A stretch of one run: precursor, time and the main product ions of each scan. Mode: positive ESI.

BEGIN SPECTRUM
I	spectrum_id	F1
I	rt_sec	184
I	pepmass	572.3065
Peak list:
    201.132,999
    215.141,663
    325.115,741
    408.741,609
    413.143,960
    416.199,827
    434.185,609
    464.726,734
    521.259,617
    542.590,601
END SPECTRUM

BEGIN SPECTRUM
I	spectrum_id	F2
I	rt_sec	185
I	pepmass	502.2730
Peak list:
    120.080,426
    129.105,624
    132.104,372
    183.153,378
    197.131,304
    201.123,335
    215.140,573
    221.103,290
    241.086,284
    263.142,999
END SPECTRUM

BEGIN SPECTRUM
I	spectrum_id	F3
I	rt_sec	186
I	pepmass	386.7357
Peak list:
    110.071,259
    120.081,168
    129.101,230
    201.125,999
    202.126,196
    215.142,286
    229.156,180
    257.162,198
    259.151,173
    353.219,166
END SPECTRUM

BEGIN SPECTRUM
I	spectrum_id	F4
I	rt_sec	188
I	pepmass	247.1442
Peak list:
    103.053,175
    113.070,258
    120.082,999
    127.086,149
    143.122,136
    166.087,137
    174.936,106
    197.114,121
    200.948,124
    203.072,110
END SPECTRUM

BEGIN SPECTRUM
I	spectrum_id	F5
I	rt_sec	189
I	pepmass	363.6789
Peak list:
    110.072,348
    120.081,999
    129.104,444
    130.065,232
    173.130,879
    215.142,448
    217.120,364
    263.147,238
    298.151,272
    338.912,328
END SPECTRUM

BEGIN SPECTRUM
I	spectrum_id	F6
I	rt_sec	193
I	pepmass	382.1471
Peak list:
    106.066,919
    114.037,422
    118.065,439
    160.044,999
    173.072,618
    178.087,817
    187.054,575
    201.067,552
    247.078,407
    259.075,460
END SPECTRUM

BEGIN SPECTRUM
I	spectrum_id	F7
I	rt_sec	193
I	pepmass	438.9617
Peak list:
    110.069,502
    120.082,975
    132.102,342
    136.077,765
    165.054,999
    217.134,453
    263.104,354
    267.115,303
    272.128,285
    433.214,330
END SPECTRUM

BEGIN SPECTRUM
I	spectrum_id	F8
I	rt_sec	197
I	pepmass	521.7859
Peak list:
    185.131,522
    188.069,999
    203.105,585
    329.119,477
    359.257,482
    420.812,477
    487.182,630
    491.160,465
    491.987,449
    507.503,545
END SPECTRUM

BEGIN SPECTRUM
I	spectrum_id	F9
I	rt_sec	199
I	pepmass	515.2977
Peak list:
    129.104,622
    187.138,999
    215.141,824
    218.142,606
    243.136,489
    329.161,654
    334.184,494
    441.763,718
    456.253,505
    515.298,659
END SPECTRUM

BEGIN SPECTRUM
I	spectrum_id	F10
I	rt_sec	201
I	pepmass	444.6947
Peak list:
    120.080,579
    127.084,341
    136.076,542
    185.167,518
    187.107,579
    201.126,382
    215.140,489
    221.091,440
    229.158,999
    233.149,625
END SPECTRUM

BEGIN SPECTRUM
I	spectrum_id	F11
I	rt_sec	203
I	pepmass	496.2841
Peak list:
    104.052,676
    129.102,914
    132.103,676
    157.099,865
    159.080,621
    166.085,767
    191.084,767
    279.172,999
    355.169,847
    435.149,670
END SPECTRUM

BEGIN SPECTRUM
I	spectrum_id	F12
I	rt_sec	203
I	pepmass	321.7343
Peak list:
    110.076,832
    130.066,664
    130.086,999
    143.116,485
    200.089,443
    225.100,694
    232.100,616
    241.106,574
    276.117,688
    314.924,568
END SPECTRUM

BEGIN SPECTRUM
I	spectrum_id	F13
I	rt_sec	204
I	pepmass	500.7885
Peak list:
    110.073,383
    129.103,390
    136.074,361
    159.079,458
    173.132,548
    197.130,551
    243.139,999
    342.185,409
    366.120,383
    464.165,387
END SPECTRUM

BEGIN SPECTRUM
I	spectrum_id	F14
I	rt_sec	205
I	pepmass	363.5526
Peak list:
    110.071,544
    116.090,321
    120.082,999
    136.079,440
    201.127,397
    216.089,440
    236.129,335
    257.095,350
    305.866,332
    328.082,368
END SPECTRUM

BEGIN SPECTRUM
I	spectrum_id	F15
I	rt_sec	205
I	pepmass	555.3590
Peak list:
    166.088,378
    201.128,493
    229.154,414
    270.123,359
    315.170,621
    400.264,483
    428.252,654
    472.273,391
    535.144,359
    555.365,999
END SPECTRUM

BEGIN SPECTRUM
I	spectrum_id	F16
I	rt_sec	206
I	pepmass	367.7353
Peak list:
    110.072,315
    132.104,261
    157.133,814
    166.065,538
    185.128,295
    207.127,304
    209.105,403
    235.120,999
    236.125,297
    306.157,507
END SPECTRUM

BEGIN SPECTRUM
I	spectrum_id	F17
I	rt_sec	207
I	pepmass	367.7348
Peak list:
    110.072,291
    120.083,174
    132.104,203
    157.135,734
    166.061,170
    198.135,177
    209.106,203
    235.121,999
    288.139,162
    306.162,515
END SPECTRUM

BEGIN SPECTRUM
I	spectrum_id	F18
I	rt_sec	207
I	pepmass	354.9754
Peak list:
    120.081,999
    148.090,318
    188.080,340
    212.924,464
    231.129,367
    263.879,323
    274.108,340
    301.962,367
    314.149,473
    318.886,327
END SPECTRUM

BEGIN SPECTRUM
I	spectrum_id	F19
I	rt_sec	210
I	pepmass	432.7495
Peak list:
    129.102,999
    132.101,616
    157.064,651
    175.071,726
    203.071,999
    242.185,898
    260.090,782
    294.187,550
    313.153,500
    330.921,504
END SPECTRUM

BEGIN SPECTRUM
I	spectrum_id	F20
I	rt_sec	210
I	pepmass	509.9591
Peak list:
    182.089,491
    201.132,716
    219.078,999
    229.114,554
    247.075,606
    263.142,508
    450.253,606
    454.768,519
    477.940,514
    509.954,572
END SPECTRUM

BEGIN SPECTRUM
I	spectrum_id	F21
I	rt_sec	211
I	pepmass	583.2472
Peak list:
    120.085,999
    136.075,911
    175.074,632
    182.083,746
    201.131,765
    215.146,487
    243.171,955
    537.277,493
    540.794,506
    545.201,771
END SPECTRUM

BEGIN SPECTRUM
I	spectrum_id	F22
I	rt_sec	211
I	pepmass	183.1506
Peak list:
    88.952,999
    116.931,500
    123.951,523
    124.975,523
    133.979,602
    140.962,943
    156.966,500
    158.968,896
    172.959,555
    178.952,523
END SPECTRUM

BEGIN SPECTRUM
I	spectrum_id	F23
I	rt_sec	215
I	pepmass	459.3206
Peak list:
    120.081,481
    187.147,459
    197.129,502
    199.183,999
    200.183,415
    225.094,465
    227.177,640
    233.151,565
    263.142,334
    328.213,347
END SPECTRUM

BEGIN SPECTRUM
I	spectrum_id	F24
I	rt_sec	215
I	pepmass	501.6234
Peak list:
    226.125,634
    229.152,842
    308.125,643
    340.100,652
    363.730,660
    384.156,747
    403.879,721
    410.183,782
    435.708,660
    440.711,999
END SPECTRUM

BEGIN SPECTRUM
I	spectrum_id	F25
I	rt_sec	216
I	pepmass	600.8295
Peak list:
    116.071,659
    243.135,266
    297.195,347
    325.188,368
    333.689,287
    382.214,257
    382.716,301
    444.265,310
    472.257,999
    474.273,312
END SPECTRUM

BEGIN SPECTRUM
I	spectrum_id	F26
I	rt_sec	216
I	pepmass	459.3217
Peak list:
    118.088,556
    120.085,841
    136.076,616
    166.062,721
    199.183,699
    245.121,774
    248.127,556
    292.064,999
    345.195,586
    350.870,879
END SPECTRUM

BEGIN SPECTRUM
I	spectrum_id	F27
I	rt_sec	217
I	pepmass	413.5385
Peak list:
    127.086,933
    187.144,992
    199.182,839
    227.179,787
    301.141,635
    317.101,591
    320.906,605
    334.864,999
    352.875,787
    395.215,715
END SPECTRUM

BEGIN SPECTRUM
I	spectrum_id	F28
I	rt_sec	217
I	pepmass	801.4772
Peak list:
    500.270,546
    500.313,690
    501.303,407
    507.141,391
    553.313,469
    571.310,716
    587.352,407
    639.218,402
    670.384,839
    801.482,999
END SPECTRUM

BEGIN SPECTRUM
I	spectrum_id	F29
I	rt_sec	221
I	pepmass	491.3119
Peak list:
    120.084,349
    203.140,999
    211.140,394
    229.119,584
    284.127,686
    328.188,340
    332.181,298
    390.749,334
    468.364,704
    486.271,301
END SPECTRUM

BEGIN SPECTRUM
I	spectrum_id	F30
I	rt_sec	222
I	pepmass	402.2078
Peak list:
    132.106,638
    177.111,515
    215.139,753
    274.111,530
    305.149,515
    322.904,515
    331.174,999
    338.216,538
    388.698,592
    397.017,530
END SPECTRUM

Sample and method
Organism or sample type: Homo sapiens
Acquired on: maXis
Preparation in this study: Sputum extracted sequentially with ethyl acetate then methanol, dried and redissolved in methanol. Bruker maXis qTOF, water/acetonitrile gradient with 0.1% formic acid, 840 s run, positive ion data-dependent MS/MS.
Study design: Longitudinal sputum samples from cystic fibrosis patients were profiled by untargeted LC-MS/MS to see how the sputum metabolome changes through pulmonary exacerbation, treatment and stable periods. The design also examines patient-to-patient variation, including one patient followed over several exacerbations.
Material: sputum
Clinical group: cystic fibrosis
Method: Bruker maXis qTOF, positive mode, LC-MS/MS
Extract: ethyl acetate then methanol
Project: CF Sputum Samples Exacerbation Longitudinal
